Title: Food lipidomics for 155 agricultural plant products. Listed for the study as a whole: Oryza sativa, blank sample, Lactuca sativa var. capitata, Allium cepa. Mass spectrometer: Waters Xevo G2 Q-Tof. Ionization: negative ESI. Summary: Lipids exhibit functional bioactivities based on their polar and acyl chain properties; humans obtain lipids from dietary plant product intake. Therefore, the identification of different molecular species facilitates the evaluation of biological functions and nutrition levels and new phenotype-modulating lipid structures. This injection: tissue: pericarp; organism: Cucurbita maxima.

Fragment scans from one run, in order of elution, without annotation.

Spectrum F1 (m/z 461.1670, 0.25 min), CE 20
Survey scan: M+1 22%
255.0386:100
280.1665:69
283.0154:71
445.2503:44

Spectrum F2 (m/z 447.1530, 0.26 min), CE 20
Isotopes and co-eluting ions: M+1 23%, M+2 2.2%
344.9164:100

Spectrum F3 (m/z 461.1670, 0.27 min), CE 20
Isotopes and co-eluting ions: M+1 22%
179.0616:60
245.0200:100

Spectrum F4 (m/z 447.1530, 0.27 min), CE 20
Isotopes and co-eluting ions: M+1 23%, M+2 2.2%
112.9871:95
157.0310:100

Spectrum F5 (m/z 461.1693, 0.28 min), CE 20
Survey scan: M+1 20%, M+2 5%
147.0679:53
221.1011:85
271.0110:68
281.0872:43
301.0311:48
353.1111:100
461.1698:33

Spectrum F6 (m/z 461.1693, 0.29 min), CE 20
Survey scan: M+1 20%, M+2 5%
147.0685:100
214.8695:70
226.0736:96

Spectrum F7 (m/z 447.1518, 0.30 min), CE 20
284.0331:100

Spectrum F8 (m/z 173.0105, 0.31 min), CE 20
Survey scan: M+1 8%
124.9896:100

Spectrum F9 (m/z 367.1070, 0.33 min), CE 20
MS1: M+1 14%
101.0260:44
115.0181:40
120.0423:69
146.0297:42
367.1025:100

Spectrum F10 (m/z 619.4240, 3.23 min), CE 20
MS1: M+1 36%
255.6546:100

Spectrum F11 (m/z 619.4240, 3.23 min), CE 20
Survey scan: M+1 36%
274.8588:100

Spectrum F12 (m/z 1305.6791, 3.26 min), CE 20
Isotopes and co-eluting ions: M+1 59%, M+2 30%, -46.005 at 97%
253.1042:18
305.0931:35
703.2330:19
721.2299:85
722.1985:29
722.2383:19
981.3846:23
981.4564:34
1000.4241:18
1071.6238:15
1259.6912:100
1260.6913:46
1260.9856:17
1300.5961:88

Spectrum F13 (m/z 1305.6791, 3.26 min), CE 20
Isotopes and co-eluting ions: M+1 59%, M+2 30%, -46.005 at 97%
277.2149:18
523.1804:17
703.2200:12
703.2609:17
721.2243:45
722.2463:26
981.4126:10
985.6145:15
1259.6807:100
1260.6781:47
1261.0162:11
1274.9744:61

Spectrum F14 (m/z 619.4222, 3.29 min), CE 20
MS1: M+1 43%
409.2539:100

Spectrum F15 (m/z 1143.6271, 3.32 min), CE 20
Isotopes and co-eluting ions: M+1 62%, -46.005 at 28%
143.0355:6
161.0439:3
203.0591:10
209.0581:13
221.0775:3
236.0802:4
277.2097:27
305.0623:3
318.7160:9
379.1264:8
397.1355:22
415.1419:15
523.1804:6
541.1717:69
542.2008:4
559.1870:67
560.1931:14
577.2076:13
578.2107:16
727.3287:5
819.4193:73
820.3887:10
820.4323:9
837.3810:47
838.4114:10
869.0047:10
1097.6229:100
1098.6299:83

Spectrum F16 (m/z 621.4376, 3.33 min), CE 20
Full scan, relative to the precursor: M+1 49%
101.0269:100

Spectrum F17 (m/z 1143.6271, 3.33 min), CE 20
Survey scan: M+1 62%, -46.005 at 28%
137.0247:5
143.0328:4
161.0427:6
233.0702:7
235.0806:8
235.0986:5
263.0830:7
277.2171:22
302.8595:8
349.1089:5
379.1098:6
397.1331:26
454.1609:18
541.1796:54
559.1888:84
560.1327:57
560.1936:25
561.2029:5
577.1786:5
577.2150:13
583.2898:5
819.3925:49
819.5895:7
837.4002:7
838.4167:11
1097.6266:100
1098.6396:61
1099.6233:38

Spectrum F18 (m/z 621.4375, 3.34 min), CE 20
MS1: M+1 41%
178.8472:100

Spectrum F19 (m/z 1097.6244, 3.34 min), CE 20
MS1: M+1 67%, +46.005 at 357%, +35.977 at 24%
101.0255:6
113.0273:7
125.0278:7
143.0355:7
161.0477:7
179.0583:10
235.0846:8
253.0923:9
277.2181:40
278.2220:5
323.0946:4
379.1239:8
397.1363:48
398.1481:6
415.1461:14
541.1797:100
542.1802:20
559.1896:88
560.1955:24
577.2001:22
578.1984:5
675.3611:5
819.4006:74
820.4037:33
821.4042:4
837.4117:47
838.4122:24
1097.6182:91

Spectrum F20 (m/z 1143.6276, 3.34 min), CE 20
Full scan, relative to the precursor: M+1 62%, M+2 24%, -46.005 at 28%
113.0262:14
179.0589:4
277.2008:5
277.2228:22
397.1344:40
415.1549:6
431.1315:3
541.1749:54
542.1743:12
559.1959:73
559.4883:4
560.2023:5
577.1837:6
577.2126:4
578.1873:3
745.3509:3
745.3865:3
819.4021:60
820.4034:10
837.4095:49
838.4033:10
839.4105:5
1097.6223:100
1097.7264:6
1098.2622:19
1098.5149:17
1098.6268:72
1099.6499:18

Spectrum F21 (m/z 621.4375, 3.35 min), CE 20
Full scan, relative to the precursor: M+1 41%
146.9622:100

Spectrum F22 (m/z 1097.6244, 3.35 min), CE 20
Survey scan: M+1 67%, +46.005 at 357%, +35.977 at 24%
101.0249:6
125.0277:7
161.0482:7
179.0579:6
221.0732:5
235.0850:5
253.0903:8
277.2195:36
278.2253:6
323.0981:5
379.1282:9
397.1369:48
398.1371:10
415.1491:11
541.1780:100
542.1777:20
559.1893:95
560.1906:14
561.1964:4
577.2049:18
578.2074:6
675.3709:5
819.4006:72
820.4013:35
821.4175:6
837.4114:43
838.4101:16
1097.6250:71

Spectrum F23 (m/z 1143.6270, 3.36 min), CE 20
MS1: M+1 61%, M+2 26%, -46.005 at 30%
113.0236:2
143.0419:3
251.0908:5
253.0890:4
277.2203:6
305.0898:3
397.0223:3
397.1393:8
415.1434:4
476.9973:4
482.2787:5
485.1426:5
486.1717:3
541.1769:35
542.1965:7
559.1875:28
577.1968:8
657.3566:2
819.4072:46
820.4320:12
837.4192:27
838.4097:6
838.4516:3
1097.6295:100
1098.6279:93
1099.6414:30
1099.7700:11
1128.8116:3

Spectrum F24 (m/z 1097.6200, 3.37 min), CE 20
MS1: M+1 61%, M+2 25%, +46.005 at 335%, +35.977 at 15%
101.0274:5
113.0271:7
125.0229:7
161.0483:9
179.0582:10
203.0597:6
235.0845:8
253.0929:8
277.2194:31
278.2165:10
379.1226:13
397.1365:56
398.1360:5
415.1424:22
541.1781:99
542.1868:25
559.1903:100
560.1899:20
577.1984:17
578.2050:7
675.3590:6
819.4019:66
820.4076:32
821.4152:6
837.4157:49
838.4091:19
839.4294:6
1097.6224:91

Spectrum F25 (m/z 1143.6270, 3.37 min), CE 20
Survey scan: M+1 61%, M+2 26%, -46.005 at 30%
113.0280:9
125.0235:6
179.0521:8
210.0371:9
227.0619:8
235.0990:9
253.0958:7
277.2164:47
397.1358:15
421.1251:8
467.4010:13
541.1799:89
542.1979:7
559.1962:65
560.1915:8
578.2071:9
819.3981:72
820.3821:9
820.4316:8
837.4093:38
838.4261:11
838.5193:51
1097.5162:25
1097.6293:100
1098.6392:78
1098.7428:13
1098.9133:15
1099.6364:33

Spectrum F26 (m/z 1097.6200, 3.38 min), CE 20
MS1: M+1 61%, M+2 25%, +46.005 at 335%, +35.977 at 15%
113.0271:4
125.0263:9
161.0468:11
179.0566:6
235.0827:7
253.0943:8
277.2211:40
278.2208:8
305.0860:6
323.0982:4
379.1237:9
397.1365:43
415.1496:14
485.1529:4
523.1580:6
541.1771:94
542.1812:21
559.1898:100
560.1921:24
577.1972:23
578.2065:7
675.3559:8
819.4038:72
820.4075:31
821.4016:6
837.4142:42
838.4133:22
1097.6250:100

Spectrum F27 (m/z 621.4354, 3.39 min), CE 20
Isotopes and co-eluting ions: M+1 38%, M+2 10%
543.4376:100

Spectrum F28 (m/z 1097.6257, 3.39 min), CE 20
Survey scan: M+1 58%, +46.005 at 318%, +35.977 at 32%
101.0275:4
113.0247:5
125.0216:3
143.0376:8
161.0473:10
179.0564:10
235.0854:6
277.2181:36
278.2193:8
379.1232:7
397.1356:38
398.1415:7
415.1574:13
416.1527:6
523.1742:6
541.1809:100
542.1801:17
559.1902:85
560.1936:21
577.1993:19
577.2910:5
578.1962:4
819.4049:63
820.4009:24
821.3970:5
837.4104:34
838.4191:14
1097.6256:81

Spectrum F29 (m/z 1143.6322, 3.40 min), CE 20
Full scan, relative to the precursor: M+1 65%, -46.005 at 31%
113.0186:5
125.0199:3
143.0419:4
179.0593:3
251.0352:4
277.2070:8
277.2290:7
278.2074:3
308.1045:6
379.0956:3
397.1221:3
415.1484:11
511.1745:3
541.1698:100
559.1886:37
560.1883:12
577.1927:6
675.2935:3
793.0168:7
819.3954:30
820.3987:10
821.4172:10
837.4110:31
838.3776:5
991.1643:6
1097.6187:79
1098.6196:49
1099.6219:15

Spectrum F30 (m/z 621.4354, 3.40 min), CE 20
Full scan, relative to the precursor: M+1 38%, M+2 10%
181.1222:100

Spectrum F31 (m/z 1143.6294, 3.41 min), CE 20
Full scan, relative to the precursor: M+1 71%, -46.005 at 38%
101.0236:8
120.0404:15
222.0611:8
263.0729:8
263.0951:12
277.2167:32
317.7179:10
347.0984:8
383.1168:7
397.1295:43
541.1845:63
541.8481:6
542.1902:9
559.1608:10
559.1965:41
819.4175:60
821.3904:7
837.4028:8
837.4670:9
838.3976:6
1097.6115:100
1097.7206:8
1098.5948:37
1098.6627:24
1099.6290:24
1122.0659:8

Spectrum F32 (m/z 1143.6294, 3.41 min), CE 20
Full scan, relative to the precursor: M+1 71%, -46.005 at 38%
125.0267:11
181.0500:19
277.2104:29
398.1539:92
485.1474:14
524.1671:10
541.1702:47
542.2047:70
559.1888:34
578.2145:19
821.3975:11
837.4131:11
1005.4654:12
1013.6994:30
1097.6212:100
1098.5879:45
1099.6525:47

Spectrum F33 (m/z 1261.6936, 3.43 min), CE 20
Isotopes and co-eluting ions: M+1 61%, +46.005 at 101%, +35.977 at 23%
179.0549:16
203.0519:4
277.2091:4
279.2433:6
323.0956:9
383.1255:8
397.1392:11
415.1430:9
467.1381:7
519.8051:5
541.1726:9
542.3112:4
559.1913:22
703.2245:73
704.2373:23
721.2430:84
722.2456:15
739.2621:10
740.2662:5
981.4481:28
982.4075:11
983.4719:31
984.4716:16
999.4753:20
1000.4576:7
1001.4908:23
1002.4749:10
1261.6835:100

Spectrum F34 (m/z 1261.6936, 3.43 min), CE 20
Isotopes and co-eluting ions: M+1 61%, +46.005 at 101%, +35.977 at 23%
125.0212:3
179.0532:5
287.0789:3
383.1232:7
383.2114:3
397.1149:3
397.1470:3
398.1452:4
415.1447:4
541.1650:3
559.1896:18
579.3213:3
703.2375:42
704.2285:8
721.2384:51
721.3325:5
722.2397:14
739.2546:10
981.4486:20
982.4465:12
983.4735:28
984.4459:4
984.4975:5
999.4783:12
1000.4617:8
1001.4803:13
1002.4906:5
1261.6946:100

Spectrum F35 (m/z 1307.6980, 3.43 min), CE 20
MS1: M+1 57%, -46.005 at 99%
102.8841:12
103.0708:11
415.2504:19
559.1506:10
559.2042:11
703.2316:29
704.2482:12
721.2015:21
721.2686:13
722.2488:26
820.4030:17
821.5425:11
984.4070:14
984.4492:48
1001.5078:10
1002.4926:56
1172.5673:13
1200.2408:27
1261.6232:26
1261.7031:100
1262.6587:84
1263.4828:12
1271.5846:18

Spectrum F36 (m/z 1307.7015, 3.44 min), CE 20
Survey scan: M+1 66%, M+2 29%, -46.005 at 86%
161.0508:9
287.0666:3
398.1431:5
628.3755:3
675.3519:3
703.1968:8
704.2234:3
705.2417:9
706.6870:4
721.2488:12
891.4468:4
945.2831:4
981.4521:3
982.4233:4
983.5002:9
1025.9860:3
1254.9827:3
1261.6958:100
1262.6979:67
1262.8286:3
1263.6505:17
1263.7402:18

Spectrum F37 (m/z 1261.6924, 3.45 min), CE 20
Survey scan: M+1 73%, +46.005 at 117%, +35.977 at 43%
125.0308:4
179.0604:4
279.2354:7
383.1052:3
397.1357:11
415.1476:3
485.1585:2
541.1761:6
559.1871:14
561.1763:3
577.2266:3
703.2327:38
704.2332:11
704.2656:4
721.2535:33
722.2535:10
981.4521:27
982.4650:9
983.4753:16
984.4794:11
985.4827:2
999.4537:4
1000.4636:9
1000.5109:4
1001.4913:4
1002.4521:3
1002.5214:5
1261.6919:100

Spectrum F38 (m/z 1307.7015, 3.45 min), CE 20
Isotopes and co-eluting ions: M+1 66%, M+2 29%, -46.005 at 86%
193.0547:19
981.4286:45
983.4702:10
1261.6703:100
1261.7693:13
1262.7295:11
1263.6599:10
1263.7129:10
1264.0941:10

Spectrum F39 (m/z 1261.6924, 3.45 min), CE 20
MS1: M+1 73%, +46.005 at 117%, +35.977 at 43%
101.0191:2
125.0298:3
181.0519:6
253.0930:2
279.2328:5
397.1327:6
415.1522:5
523.1517:2
541.1798:3
559.1815:8
560.1783:2
577.1879:2
703.2321:31
704.1959:5
704.2467:7
721.2394:31
722.2377:8
739.2511:10
981.4529:14
982.4527:9
983.4594:12
984.4640:8
999.4636:5
1000.4635:6
1001.4911:12
1002.5048:3
1099.6398:2
1261.6870:100

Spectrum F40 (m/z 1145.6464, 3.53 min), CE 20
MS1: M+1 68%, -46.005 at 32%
144.0410:9
179.0735:5
255.2419:7
277.2271:35
279.2353:5
323.0970:16
341.1272:5
397.1374:19
541.1818:43
542.1825:12
543.1927:10
559.1818:75
560.1827:59
815.4916:6
818.8461:7
819.4056:38
820.4125:14
820.8851:4
821.4150:43
822.4213:5
837.3797:14
837.4375:20
838.4291:26
839.4326:20
840.4258:9
1099.6478:100
1100.6471:98
1101.6589:49

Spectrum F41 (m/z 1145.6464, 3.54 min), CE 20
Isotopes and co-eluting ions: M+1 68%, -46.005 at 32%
113.0266:11
115.0322:6
139.0414:5
143.0399:6
179.0663:8
235.0854:7
279.2247:4
379.1325:19
397.1364:28
415.1537:12
541.1815:35
542.1762:13
559.1843:23
560.1868:14
577.2078:26
643.3547:5
657.3560:8
675.3852:8
819.3907:20
820.4079:19
821.4344:26
821.6304:6
837.3989:14
839.4177:18
840.4413:5
1099.6337:100
1100.6344:66
1101.6512:26

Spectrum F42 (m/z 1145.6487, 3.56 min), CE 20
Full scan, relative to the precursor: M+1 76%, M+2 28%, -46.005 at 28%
132.0369:10
161.0453:7
179.0605:11
235.0866:12
279.2344:8
341.1007:13
397.1411:19
398.1376:6
398.1593:6
449.6823:6
541.0949:6
541.1847:75
559.1951:64
559.3295:12
560.1906:16
561.1833:30
577.1989:6
660.3873:17
819.4073:23
821.4004:29
837.4151:13
838.4114:7
838.4539:6
839.4279:10
839.4702:10
1099.5386:7
1099.6433:100
1100.6543:57

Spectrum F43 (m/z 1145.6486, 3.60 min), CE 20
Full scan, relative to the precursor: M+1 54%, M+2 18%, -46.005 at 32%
113.0260:23
179.0549:15
254.0956:21
306.0970:22
383.1228:35
541.1883:20
559.1782:100
560.1982:14
577.2102:18
819.4094:23
821.4252:41
1099.6184:35
1100.6549:84
1101.5914:14

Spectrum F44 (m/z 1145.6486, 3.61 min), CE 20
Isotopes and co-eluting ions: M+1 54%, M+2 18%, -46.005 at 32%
819.4099:89
821.2866:67
1100.6783:100

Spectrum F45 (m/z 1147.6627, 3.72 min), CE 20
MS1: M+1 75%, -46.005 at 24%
113.0267:7
149.0497:6
221.0626:5
245.0818:7
277.2181:7
287.0674:4
305.0833:7
397.1411:8
541.1733:8
541.2255:7
542.1810:3
558.8889:3
559.1749:22
559.2130:3
560.1951:15
577.2089:4
819.3921:5
820.4128:4
821.4340:13
822.4374:6
823.4286:13
824.4413:17
839.4379:12
842.4510:11
1051.4407:5
1101.6677:43
1102.6572:100
1103.6852:3

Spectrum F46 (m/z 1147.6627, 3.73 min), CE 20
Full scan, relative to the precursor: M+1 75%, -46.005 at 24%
167.0303:7
200.0523:10
203.0587:14
279.2433:40
343.1055:8
383.1160:8
397.1251:14
415.1462:27
417.1461:8
483.9821:8
541.1684:97
542.1847:14
559.1867:73
560.1642:12
577.2070:10
577.2424:8
729.3445:12
819.4108:14
820.4471:100
821.4115:8
823.4802:25
824.4424:16
826.3721:10
839.4212:32
841.4459:76
1101.6466:98
1102.6848:80
1103.6782:8

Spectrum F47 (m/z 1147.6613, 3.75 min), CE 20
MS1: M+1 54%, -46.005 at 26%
125.0305:15
221.0663:46
279.2389:10
379.1298:22
379.1460:9
415.1581:10
431.1263:10
541.1617:24
541.2018:70
542.1785:20
559.1841:44
661.3971:10
819.3834:16
821.4007:48
821.4456:23
823.4636:13
824.4633:100
837.4315:18
839.4050:9
839.4648:9
841.4502:13
1101.6702:84
1102.6206:10
1102.6665:23
1103.6532:11

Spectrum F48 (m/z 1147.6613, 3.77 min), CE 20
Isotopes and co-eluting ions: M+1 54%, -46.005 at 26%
379.0628:39
397.1387:73
541.1823:88
559.1892:22
577.2126:31
821.4321:18
824.4261:24
1101.5857:24
1101.6842:100
1102.6379:35
1102.7103:24

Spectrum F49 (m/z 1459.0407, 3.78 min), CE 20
255.2309:2
683.4700:10
684.4657:6
685.4928:3
745.5051:100
746.5058:31
747.5214:3
1459.0328:6

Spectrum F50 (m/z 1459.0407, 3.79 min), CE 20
255.2342:4
277.2157:2
279.2272:2
683.4711:17
684.4647:8
745.5045:100
746.5090:29
747.5035:4
1459.0282:9

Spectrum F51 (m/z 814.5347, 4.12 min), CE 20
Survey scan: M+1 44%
277.2165:66
279.2476:100
407.3167:21
492.3154:23
494.3271:22
621.1433:21
754.5131:24
755.5617:62
766.5204:69
